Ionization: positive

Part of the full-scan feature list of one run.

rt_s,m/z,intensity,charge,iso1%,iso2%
116,233.149,2.7e1,-,-,-
117,260.156,3.4e1,-,-,-
118,133.105,4.4e1,-,-,-
118,636.090,2.3e1,-,-,-
118,252.071,2.6e1,-,-,-
119,270.269,3.2e1,-,-,-
119,613.153,2.1e1,-,-,-
119,615.148,2.1e1,-,-,-
119,589.110,5.1e1,-,-,-
119,260.160,4.9e1,-,-,-
119,411.009,2.7e1,-,-,-
119,121.065,2.1e1,-,-,-
120,916.309,4.2e1,-,-,-
122,116.070,4.3e1,-,-,-
122,258.141,3.1e1,-,-,-
123,288.201,2.8e1,-,-,-
123,133.104,7.0e1,-,-,-
126,261.141,4.5e1,-,-,-
127,346.108,9.3e1,-,-,-
127,334.161,6.9e1,1,30,-
130,128.950,4.0e1,-,-,-
130,130.967,3.9e1,-,-,-
130,478.102,3.7e1,-,-,-
130,203.139,2.5e1,-,-,-
130,348.068,2.3e1,-,-,-
131,261.145,1.0e2,-,-,-
132,568.135,9.7e1,-,-,-
133,141.960,4.6e1,-,-,-
135,574.130,2.6e1,-,-,-
136,161.082,2.3e1,-,-,-
136,203.137,6.8e1,-,-,-
136,351.101,5.4e1,-,-,-
136,177.102,5.3e1,-,-,-
138,538.127,5.8e1,1,33,-
138,181.063,4.3e1,-,-,-
138,268.106,3.6e1,-,-,-
138,128.954,3.2e1,-,-,-
139,347.187,2.0e1,-,-,-
140,189.121,6.1e1,-,-,-
140,388.212,3.1e1,-,-,-
141,283.127,6.0e1,-,-,-
141,275.104,2.1e1,-,-,-
143,215.140,2.6e1,-,-,-
144,179.047,3.3e1,-,-,-
144,179.050,3.6e1,-,-,-
145,336.045,4.7e1,-,-,-
146,321.093,5.9e1,-,-,-
146,328.191,4.5e1,-,-,-
146,121.085,2.2e1,-,-,-
146,169.046,3.6e1,-,-,-
147,375.198,2.1e1,-,-,-
148,138.054,2.1e1,-,-,-
148,247.127,9.4e1,-,-,-
149,128.951,4.0e1,-,-,-
150,338.099,6.3e1,-,-,-
150,116.070,3.6e1,-,-,-
153,131.049,6.2e1,-,-,-
153,103.052,5.3e1,-,-,-
153,149.059,4.8e1,-,-,-
154,452.164,7.6e1,-,-,-
155,380.154,2.3e1,-,-,-
155,745.376,4.4e1,-,-,-
156,344.081,5.3e1,-,-,-
156,130.967,4.3e1,-,-,-
156,311.126,4.2e1,-,-,-
156,436.156,2.0e1,-,-,-
156,338.100,1.0e2,-,-,-
156,435.165,5.0e1,-,-,-
157,368.094,1.0e2,-,-,-
157,746.368,2.3e1,-,-,-
158,295.126,2.6e1,-,-,-
158,169.050,2.7e1,-,-,-
159,422.153,3.5e1,-,-,-
159,252.072,2.3e1,-,-,-
159,261.043,4.2e1,-,-,-
159,382.167,3.7e1,-,-,-
159,483.193,3.2e1,-,-,-
159,370.998,2.6e1,-,-,-
160,217.105,6.3e1,-,-,-
160,249.127,4.5e1,-,-,-
160,128.950,4.2e1,-,-,-
160,195.124,2.6e1,-,-,-
160,171.064,2.3e1,-,-,-
160,157.134,2.3e1,-,-,-
160,111.021,2.2e1,-,-,-
161,128.953,3.8e1,-,-,-
161,141.961,3.6e1,-,-,-
162,441.147,4.1e1,-,-,-
162,184.095,3.6e1,-,-,-
163,404.147,9.1e1,-,-,-
164,173.128,4.6e1,-,-,-
164,290.169,2.7e1,-,-,-
164,201.122,2.7e1,-,-,-
165,319.133,2.7e1,-,-,-
166,246.141,4.1e1,-,-,-
166,308.090,8.4e1,-,-,-
167,404.141,9.2e1,1,33,-
167,243.133,3.5e1,-,-,-
168,113.963,5.3e1,-,-,-
171,346.194,2.5e1,-,-,-
171,132.102,4.3e1,-,-,-
171,141.958,3.8e1,-,-,-
174,130.967,4.8e1,-,-,-
175,363.161,9.9e1,-,-,-
175,128.953,3.7e1,-,-,-
175,229.152,3.1e1,-,-,-
176,350.061,8.0e1,-,-,-
176,335.109,7.6e1,-,-,-
176,135.101,7.1e1,-,-,-
176,342.212,7.0e1,-,-,-
177,243.132,5.7e1,-,-,-
178,332.212,3.3e1,-,-,-
179,235.057,2.0e1,-,-,-
182,261.133,2.3e1,-,-,-
183,302.207,3.2e1,-,-,-
185,231.169,8.9e1,-,-,-
185,253.116,5.8e1,-,-,-
186,272.112,2.4e1,-,-,-
186,229.152,8.0e1,-,-,-
188,186.954,2.6e1,-,-,-
188,157.084,2.1e1,-,-,-
188,141.958,2.7e1,-,-,-
190,303.140,2.8e1,-,-,-
191,158.961,7.6e1,1,8,-
191,223.109,3.2e1,-,-,-
191,141.961,2.9e1,-,-,-
192,146.061,4.0e1,-,-,-
192,186.959,2.9e1,-,-,-
193,190.077,2.4e1,-,-,-
193,249.074,7.9e1,-,-,-
193,483.039,7.2e1,1,39,-
194,411.086,9.5e1,-,-,-
194,406.134,7.7e1,-,-,-
194,207.066,6.1e1,-,-,-
194,295.167,4.7e1,-,-,-
194,165.054,3.1e1,-,-,-
195,267.133,3.9e1,-,-,-
197,743.202,4.2e1,1,53,-
197,420.152,3.1e1,-,-,-
197,744.190,2.1e1,-,-,-
198,374.226,2.8e1,-,-,-
198,186.956,2.2e1,-,-,-
199,338.082,9.6e1,-,-,-
199,441.099,7.7e1,-,-,-
199,171.063,4.6e1,-,-,-
199,277.122,2.8e1,-,-,-
199,195.064,2.7e1,-,-,-
200,261.143,3.8e1,-,-,-
201,227.162,3.5e1,-,-,-
201,758.220,3.4e1,-,-,-
201,573.244,8.1e1,-,-,-
201,232.175,3.9e1,-,-,-
201,263.140,3.5e1,-,-,-
201,727.199,3.1e1,-,-,-
202,145.088,2.9e1,-,-,-
203,469.128,7.5e1,-,-,-
203,347.130,6.6e1,-,-,-
203,464.172,5.5e1,-,-,-
203,190.051,3.0e1,-,-,-
203,686.180,2.1e1,-,-,-
203,524.736,4.1e1,-,-,-
203,500.053,3.3e1,-,-,-
204,600.153,2.8e1,-,-,-
204,341.139,2.7e1,-,-,-
204,551.913,2.1e1,-,-,-
207,503.214,2.3e1,-,-,-
207,303.145,2.1e1,-,-,-
208,787.225,7.8e1,-,-,-
210,279.138,3.4e1,-,-,-
210,374.225,3.5e1,-,-,-
210,111.021,2.8e1,-,-,-
211,583.164,5.5e1,-,-,-
211,613.177,2.1e1,-,-,-
213,457.111,5.8e1,-,-,-
213,117.090,5.3e1,-,-,-
214,334.036,6.0e1,-,-,-
214,363.102,3.3e1,-,-,-
214,595.296,2.5e1,-,-,-
215,377.177,5.5e1,-,-,-
215,440.180,5.2e1,-,-,-
216,607.593,8.0e1,-,-,-
216,580.886,5.0e1,-,-,-
216,634.050,4.6e1,-,-,-
216,1794.337,4.3e1,-,-,-
216,680.056,3.8e1,-,-,-
216,1797.351,2.5e1,1,48,-
216,600.109,2.4e1,1,58,-
217,597.140,6.1e1,-,-,-
217,581.715,4.6e1,-,-,-
217,609.095,4.1e1,-,-,-
217,681.067,4.1e1,-,-,-
217,595.129,2.7e1,-,-,-
217,565.153,2.6e1,-,-,-
217,610.111,2.2e1,-,-,-
217,629.126,2.1e1,-,-,-
217,1194.284,2.0e1,-,-,-
218,338.547,2.2e1,-,-,-
218,130.159,3.0e1,-,-,-
220,727.204,9.9e1,1,41,-
220,391.097,3.1e1,-,-,-
220,845.194,4.1e1,-,-,-
221,293.116,3.7e1,-,-,-
221,479.085,3.6e1,-,-,-
221,191.143,4.5e1,-,-,-
221,444.213,3.3e1,-,-,-
221,453.169,3.1e1,-,-,-
221,186.953,2.4e1,-,-,-
222,147.045,3.7e1,-,-,-
222,406.159,3.9e1,-,-,-
222,263.136,3.4e1,-,-,-
222,141.960,3.3e1,-,-,-
223,621.212,5.8e1,1,35,-
223,243.049,5.5e1,-,-,-
223,775.213,2.8e1,-,-,-
223,616.257,2.7e1,-,-,-
223,438.197,2.2e1,-,-,-
224,743.197,8.3e1,-,-,-
225,130.965,4.5e1,-,-,-
225,420.248,2.9e1,-,-,-
225,727.193,6.0e1,-,-,-
225,128.952,4.4e1,-,-,-
225,111.018,2.4e1,-,-,-
226,186.956,2.9e1,-,-,-
227,406.163,9.7e1,1,33,-
227,744.198,3.6e1,-,-,-
227,265.154,9.5e1,-,-,-
227,433.114,2.6e1,-,-,-
228,619.101,3.3e1,-,-,-
228,1184.261,6.1e1,-,-,-
228,445.158,5.3e1,-,-,-
228,607.598,5.2e1,-,-,-
228,1794.328,3.6e1,-,-,-
228,1797.347,3.1e1,1,55,-
228,724.050,2.7e1,-,-,-
228,629.120,2.5e1,-,-,-
229,608.099,7.5e1,-,-,-
229,680.062,6.9e1,1,60,-
229,1199.242,2.4e1,-,-,-
229,406.159,9.8e1,-,-,-
229,1216.221,5.5e1,1,85,-
229,609.099,5.1e1,-,-,-
229,675.080,2.8e1,-,-,-
230,683.072,2.0e1,-,-,-
230,388.343,2.3e1,-,-,-
231,338.544,3.3e1,-,-,-
231,393.201,2.9e1,-,-,-
231,473.245,2.5e1,-,-,-
231,318.027,2.5e1,-,-,-
231,634.054,8.4e1,-,-,-
231,597.144,7.6e1,-,-,-
231,1795.349,5.6e1,-,-,-
231,608.603,5.5e1,-,-,-
231,629.129,2.2e1,-,-,-
232,1164.277,5.6e1,-,-,-
232,585.803,4.9e1,-,-,-
232,461.106,4.8e1,-,-,-
232,581.711,3.9e1,-,-,-
232,1193.287,2.9e1,-,-,-
232,1745.426,2.4e1,-,-,-
232,422.152,7.3e1,-,-,-
232,1780.384,2.5e1,-,-,-
233,600.106,3.9e1,-,-,-
233,1764.387,3.2e1,-,-,-
233,599.599,2.2e1,-,-,-
233,1711.436,7.5e1,-,-,-
233,1152.276,5.8e1,-,-,-
233,1167.262,5.6e1,1,49,-
233,445.111,4.5e1,-,-,-
233,592.112,4.4e1,-,-,-
234,569.396,2.5e1,-,-,-
234,1197.280,4.3e1,-,-,-
234,458.215,3.9e1,-,-,-
235,463.175,8.9e1,-,-,-
235,1175.308,7.2e1,-,-,-
235,486.249,2.7e1,-,-,-
235,209.151,9.2e1,-,-,-
236,611.741,9.8e1,-,-,-
236,1885.376,5.5e1,1,74,-
236,1853.476,3.0e1,-,-,-
236,545.037,2.4e1,-,-,-
236,1272.210,2.4e1,1,84,-
236,447.087,8.6e1,1,42,-
236,627.149,8.1e1,-,-,-
237,515.137,6.9e1,-,-,-
237,649.113,3.8e1,-,-,-
237,787.200,8.8e1,-,-,-
237,351.152,2.7e1,-,-,-
238,640.271,6.9e1,1,38,-
238,461.154,3.1e1,-,-,-
238,727.202,9.8e1,-,-,-
238,640.773,2.2e1,2,118,-
239,557.252,8.0e1,-,-,-
239,334.137,2.1e1,-,-,-
239,552.294,5.1e1,-,-,-
240,175.149,6.0e1,-,-,-
240,355.062,5.5e1,-,-,-
240,186.955,2.1e1,-,-,-
240,583.152,3.7e1,-,-,-
240,130.967,3.5e1,-,-,-
241,207.135,4.1e1,-,-,-
241,411.198,3.0e1,-,-,-
241,409.188,2.2e1,-,-,-
242,209.152,7.5e1,-,-,-
242,580.138,3.3e1,-,-,-
242,643.154,2.5e1,-,-,-
242,357.115,7.3e1,-,-,-
242,660.790,4.4e1,-,-,-
242,388.034,3.4e1,-,-,-
242,111.018,2.3e1,-,-,-
243,667.098,2.6e1,-,-,-
243,579.176,2.3e1,-,-,-
244,664.067,5.1e1,-,-,-
244,665.075,4.7e1,-,-,-
244,566.517,4.2e1,-,-,-
244,956.117,9.3e1,-,-,-
244,588.141,7.4e1,-,-,-
244,1130.299,6.3e1,-,-,-
244,619.066,4.5e1,-,-,-
244,603.110,3.8e1,-,-,-
245,1294.189,6.2e1,-,-,-
245,925.180,5.1e1,-,-,-
245,958.121,3.3e1,-,-,-
245,1295.170,6.0e1,-,-,-
245,699.118,5.9e1,-,-,-
245,701.099,2.8e1,-,-,-
246,437.986,9.2e1,-,-,-
246,434.009,9.1e1,-,-,-
246,361.054,4.5e1,-,-,-
246,304.163,4.2e1,-,-,-
246,613.161,3.4e1,-,-,-
246,481.970,2.4e1,-,-,-
247,841.083,4.8e1,-,-,-
247,322.178,3.2e1,-,-,-
247,471.085,8.9e1,-,-,-
247,919.183,8.5e1,-,-,-
248,465.103,6.5e1,-,-,-
248,481.090,4.9e1,-,-,-
248,1035.231,3.5e1,-,-,-
248,151.039,3.2e1,-,-,-
248,593.145,2.1e1,-,-,-
248,592.262,2.1e1,-,-,-
248,1067.159,3.1e1,-,-,-
249,776.182,8.3e1,-,-,-
249,159.099,3.6e1,-,-,-
249,826.100,2.3e1,-,-,-
249,618.062,7.2e1,1,63,-
249,805.179,7.0e1,-,-,-
249,771.167,6.4e1,-,-,-
249,625.133,5.5e1,-,-,-
249,1390.240,2.4e1,-,-,-
249,626.128,2.0e1,-,-,-
250,1901.471,7.2e1,1,100,-
250,592.106,6.2e1,2,61,-
250,529.118,3.5e1,-,-,-
250,787.171,3.2e1,-,-,-
250,565.716,7.2e1,-,-,-
250,1746.351,6.1e1,-,-,-
250,1748.369,4.6e1,-,-,-
250,591.601,4.0e1,-,-,-
251,1167.255,3.0e1,1,70,-
251,948.387,2.1e1,-,-,-
251,664.073,4.9e1,-,-,-
251,603.106,4.2e1,-,-,-
251,665.068,3.7e1,-,-,-
252,939.262,2.6e1,-,-,-
252,159.100,6.9e1,-,-,-
252,375.124,5.9e1,-,-,-
252,330.545,3.0e1,-,-,-
253,581.144,3.2e1,-,-,-
253,634.222,3.3e1,-,-,-
253,391.094,2.2e1,-,-,-
254,655.180,9.8e1,-,-,-
254,493.130,5.8e1,1,24,-
254,758.214,4.2e1,-,-,-
254,610.253,5.7e1,-,-,-
254,330.236,2.9e1,-,-,-
255,158.963,7.0e1,-,-,-
255,130.966,4.5e1,-,-,-
255,612.164,4.4e1,-,-,-
255,141.959,2.7e1,-,-,-
255,237.186,8.5e1,-,-,-
255,787.200,3.3e1,-,-,-
256,331.172,2.4e1,-,-,-
256,956.254,2.1e1,1,48,-
257,1228.272,2.2e1,-,-,-
257,738.065,2.1e1,-,-,-
257,651.086,5.7e1,-,-,-
258,1836.382,7.9e1,1,136,67
258,594.148,4.4e1,-,-,-
258,636.240,7.5e1,-,-,-
258,529.040,3.7e1,-,-,-
258,1227.277,3.5e1,-,-,-
259,552.301,5.4e1,-,-,-
259,633.114,4.8e1,-,-,-
259,435.225,3.3e1,-,-,-
259,694.088,3.1e1,-,-,-
259,666.191,2.6e1,1,42,-
260,338.086,5.7e1,-,-,-
261,141.959,2.2e1,-,-,-
262,611.161,9.0e1,-,-,-
